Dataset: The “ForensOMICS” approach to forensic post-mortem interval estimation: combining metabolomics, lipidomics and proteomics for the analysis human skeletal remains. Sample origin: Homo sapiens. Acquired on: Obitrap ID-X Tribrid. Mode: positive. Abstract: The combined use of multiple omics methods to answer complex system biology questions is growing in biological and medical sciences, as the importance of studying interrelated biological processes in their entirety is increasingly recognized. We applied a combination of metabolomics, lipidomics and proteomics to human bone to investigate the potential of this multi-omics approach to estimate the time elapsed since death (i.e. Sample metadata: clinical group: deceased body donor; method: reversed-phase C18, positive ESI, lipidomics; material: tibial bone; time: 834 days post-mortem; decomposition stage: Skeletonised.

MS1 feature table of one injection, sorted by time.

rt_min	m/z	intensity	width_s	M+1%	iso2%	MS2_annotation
5.40	738.6111	2.1e6	6	-	-
5.48	604.5055	2.3e7	7	41	10
5.48	562.4836	2.9e6	7	40	8	C35H64NO4+
5.49	586.4949	2.1e6	7	45	10
5.59	431.3530	1.2e6	5	34	-	C28H47O3+
5.67	523.5204	2.0e6	5	33	-	C33H67N2O2+
5.68	393.3165	5.8e6	4	32	6	C28H41O+
5.68	576.4662	3.0e6	3	38	9	C32H66NO5S+
5.68	531.4085	2.8e6	4	38	7
5.68	577.7447	1.1e6	3	-	-
5.68	592.4201	1.0e6	3	-	-
5.79	689.4928	2.9e6	31	-	-
5.83	688.4910	1.8e6	6	-	-
5.83	814.6043	1.1e6	6	-	-
5.86	689.5597	2.2e6	6	49	11
5.89	708.5415	1.2e6	7	-	-
6.04	719.5704	1.5e6	6	43	-
6.04	764.6265	1.1e6	7	46	-
6.07	792.6576	2.9e6	7	51	-
6.09	557.4137	1.8e6	132	70	-
6.09	505.3908	1.5e6	37	-	-
6.10	637.9707	3.8e6	80	-	-
6.10	549.4165	2.8e6	129	23	-
6.10	601.9417	1.7e6	19	-	-
6.10	766.6412	1.4e6	5	37	13
6.10	800.0594	1.1e6	11	-	-
6.19	924.2702	1.7e6	5	79	74
6.19	611.5152	1.6e6	6	37	-
6.20	952.3016	1.2e6	4	87	81
6.21	546.4888	7.5e6	6	35	8
6.25	628.5880	4.4e6	4	44	11	C38H78NO5+
6.25	583.5303	2.2e6	5	40	11	C36H71O5+
6.25	1168.8504	1.1e6	3	-	-
6.25	1124.8245	1.0e6	6	-	-
6.26	626.5723	1.0e6	5	48	-
6.27	588.5101	7.9e7	8	40	8
6.31	806.6732	1.4e7	6	55	17
6.31	778.6420	5.0e6	8	57	-
6.31	780.6559	3.7e6	7	46	11
6.31	761.6156	3.1e6	7	56	16
6.31	752.6262	1.1e6	7	54	-
6.38	754.6197	8.3e6	5	50	15
6.38	726.5890	1.8e6	5	50	-
6.38	709.5620	1.7e6	5	48	13
6.39	731.5438	3.5e6	6	71	20
6.42	703.5756	6.8e7	7	44	11
6.43	725.5579	3.4e6	6	40	10
6.47	659.4821	5.7e6	48	-	-
6.47	725.5214	5.4e6	38	90	-
6.47	615.4555	5.1e6	50	62	-
6.47	593.4426	4.8e6	18	-	-
6.47	704.0101	4.6e6	17	21	-
6.47	681.9968	4.5e6	79	21	-
6.47	658.5108	4.4e6	8	-	-
6.47	748.0360	4.3e6	17	50	-
6.47	702.5370	3.6e6	8	-	-
6.47	770.0491	3.5e6	19	50	-
6.47	711.5058	3.3e6	8	63	-
6.47	645.4665	3.2e6	19	71	-
6.47	792.0623	2.8e6	6	55	-
6.47	814.0752	2.4e6	8	19	-
6.47	667.9815	2.4e6	18	42	-
6.47	790.5893	2.1e6	5	-	-
6.47	835.5861	2.1e6	5	102	-
6.47	549.9183	1.9e6	37	-	-
6.47	858.1012	1.9e6	2	-	-
6.47	571.4841	1.7e6	6	46	16
6.47	471.2838	1.5e6	4	28	-
6.47	860.6671	1.4e6	6	-	-
6.47	1124.8241	1.4e6	3	55	21
6.47	992.7461	1.4e6	4	67	-
6.47	948.7198	1.3e6	7	-	-
6.47	1036.7718	1.3e6	5	67	-
6.47	452.3957	1.3e6	5	27	-
6.47	584.4742	1.3e6	6	-	-
6.47	378.3590	1.3e6	6	-	-
6.47	1080.7985	1.3e6	4	-	-
6.47	466.4111	1.2e6	6	-	-
6.47	834.6155	1.2e6	6	29	-
6.47	814.5775	1.2e6	7	-	-
6.47	821.5707	1.1e6	5	62	-
6.47	408.3695	1.1e6	12	-	-
6.47	876.6619	1.0e6	3	-	-
6.50	821.6921	9.4e6	7	-	-
6.50	776.6347	2.5e6	6	24	-
6.50	797.6131	1.4e6	7	49	12
6.52	820.6890	1.7e7	7	-	-
6.52	792.6578	8.9e6	6	49	28
6.52	775.6313	4.5e6	7	-	-
6.52	822.6954	2.7e6	7	-	-
6.55	729.5914	1.8e6	7	42	10	SM 36:2;O2, C41H81N2O6P [M+H]+
6.56	766.6421	1.0e6	5	47	15
6.57	1194.8174	7.3e6	5	89	38
6.64	624.5202	1.0e6	6	48	-
6.68	566.4784	1.8e6	4	43	18
6.69	563.0692	1.0e6	22	-	-
6.73	571.4292	3.1e6	29	30	-
6.73	593.9442	2.4e6	29	-	-
6.73	527.4032	2.0e6	71	-	-
6.73	660.4853	1.6e6	29	-	-
6.73	535.4008	1.3e6	47	-	-
6.73	579.9288	1.3e6	4	-	-
6.74	747.5344	4.5e6	29	-	-
6.74	551.5517	4.3e6	5	39	10	C35H71N2O2+
6.74	596.6095	2.1e6	5	43	8
6.74	537.5360	1.8e6	5	38	12
6.74	712.5091	1.1e6	10	-	-
6.76	532.4707	1.1e6	6	41	-
6.78	510.4888	3.8e6	5	33	4	Cer 32:1;O2, C32H63NO3 [M+H]+
6.78	492.4786	2.6e6	5	35	7	C32H62NO2+
6.78	690.5041	2.1e6	7	42	-
6.78	1080.7978	1.4e6	7	63	-
6.78	1124.8239	1.2e6	7	-	-
6.78	1168.8510	1.2e6	4	72	26
6.78	510.4372	1.1e6	11	36	-
6.78	784.5854	1.1e6	6	46	-
6.80	705.5912	5.9e6	6	41	10	SM 34:0;O2, C39H81N2O6P [M+H]+
6.81	631.4967	2.2e6	5	40	10
6.83	586.4393	1.1e6	6	45	-
6.87	536.5043	4.2e6	6	41	-	C34H66NO3+
6.87	518.4938	2.4e6	5	40	-	C34H64NO2+
6.87	558.4859	1.5e6	5	42	10
6.93	717.5911	3.1e6	6	-	-	SM 35:1;O2, C40H81N2O6P [M+H]+
6.94	536.1658	2.4e6	6	45	32
6.96	718.5944	1.3e6	6	24	-
7.00	998.2891	1.5e6	5	89	94
7.12	644.6197	1.2e6	6	51	12
7.13	740.6047	2.7e6	5	49	16
7.13	712.5733	1.9e6	5	49	12
7.14	621.5437	2.2e6	5	44	8
7.14	610.4814	1.4e6	5	44	-
7.14	717.5267	1.1e6	6	44	-
7.14	469.4989	1.0e6	5	43	-
7.16	658.5994	1.4e6	5	55	-
7.17	569.4543	1.1e6	6	-	-
7.20	660.6142	9.9e5	6	48	-
7.22	662.5011	4.6e6	7	-	-
7.27	524.5043	3.1e6	5	35	9	C33H65NO3 [M+H]+
7.27	663.5042	2.0e6	7	23	-
7.27	506.4938	2.0e6	5	40	7	C33H65NO3 [M+H-H2O]+
7.27	546.4865	1.0e6	5	37	-
7.28	616.4590	1.3e6	19	-	-
7.28	513.3878	1.1e6	199	16	-
7.29	703.5081	4.6e6	49	42	-
7.29	769.5473	3.4e6	10	-	-
7.29	667.4796	2.8e6	39	-	-
7.29	791.5601	2.4e6	15	-	-
7.29	813.5733	2.2e6	5	-	-
7.29	644.4950	2.2e6	17	42	9
7.29	733.5186	2.1e6	10	76	-
7.29	755.5316	1.9e6	5	73	-
7.29	571.9312	1.8e6	138	-	-
7.29	688.5211	1.8e6	9	31	-
7.29	638.4720	1.6e6	19	-	-
7.29	732.5475	1.3e6	17	33	-
7.29	992.7456	1.3e6	5	52	15
7.29	857.5991	1.2e6	7	49	-
7.29	422.3850	1.1e6	5	-	-
7.29	703.5407	1.1e6	5	-	-
7.29	466.4110	1.1e6	9	23	-
7.29	1168.8505	1.1e6	5	54	19
7.29	1080.7982	1.1e6	5	66	24
7.29	510.4371	1.1e6	5	33	-
7.29	948.7193	1.0e6	5	59	-
7.29	904.6929	1.0e6	9	-	-
7.29	834.6152	9.9e5	10	-	-
7.39	538.5200	1.6e6	6	36	8	Cer 34:1;O2, C34H67NO3 [M+H]+
7.43	760.5848	2.7e6	6	42	12	PC 34:1, C42H82NO8P [M+H]+
7.44	731.6070	1.3e7	6	49	12	C41H84N2O6P+
7.44	786.6013	8.6e6	6	55	17	C44H85NO8P+
7.55	563.4676	2.2e6	5	-	-	C35H63O5+
7.58	608.5256	4.8e6	5	41	9	C37H70NO5+
7.64	1072.3076	1.5e6	5	97	87
7.69	758.5698	1.2e6	6	51	-	C42H81NO8P+
7.71	579.5828	4.2e6	5	41	10	C37H75N2O2+
7.73	1098.0136	3.8e6	3	65	25
7.73	624.6408	1.9e6	5	47	-
7.73	583.5778	1.9e6	5	-	-
7.73	565.5671	1.8e6	4	47	-	C36H73N2O2+
7.73	538.5199	5.6e7	5	36	7	Cer 34:1;O2, C34H67NO3 [M+H]+
7.73	520.5095	3.4e7	5	39	7	C34H66NO2+
7.73	560.5017	8.7e6	6	38	7
7.73	1076.0316	2.5e6	3	83	27	C68H135N2O6+
7.74	610.1846	2.9e6	5	58	43
7.76	594.5097	6.8e6	5	40	10
7.76	566.4782	3.0e6	4	33	11	C34H64NO5+
7.76	733.6225	1.7e6	5	42	-	C41H85N2O6P [M+H]+
7.84	564.5354	2.6e6	5	40	9	Cer 36:2;O2, C36H69NO3 [M+H]+
7.85	546.5250	1.1e6	5	46	13	C36H68NO2+
7.93	685.4360	1.0e7	8	46	13
7.93	773.5387	1.8e6	7	52	15
7.93	706.4963	1.3e6	5	-	-
7.93	483.4095	1.2e6	52	20	-
7.93	607.3912	1.1e6	3	28	-
7.94	663.4546	2.3e8	5	45	11
7.94	680.4807	1.7e8	5	47	11
7.94	708.5120	1.4e8	8	49	13
7.94	736.5435	5.1e6	7	58	13
7.94	707.4932	2.1e6	8	-	-
7.94	722.5274	1.7e6	8	46	20
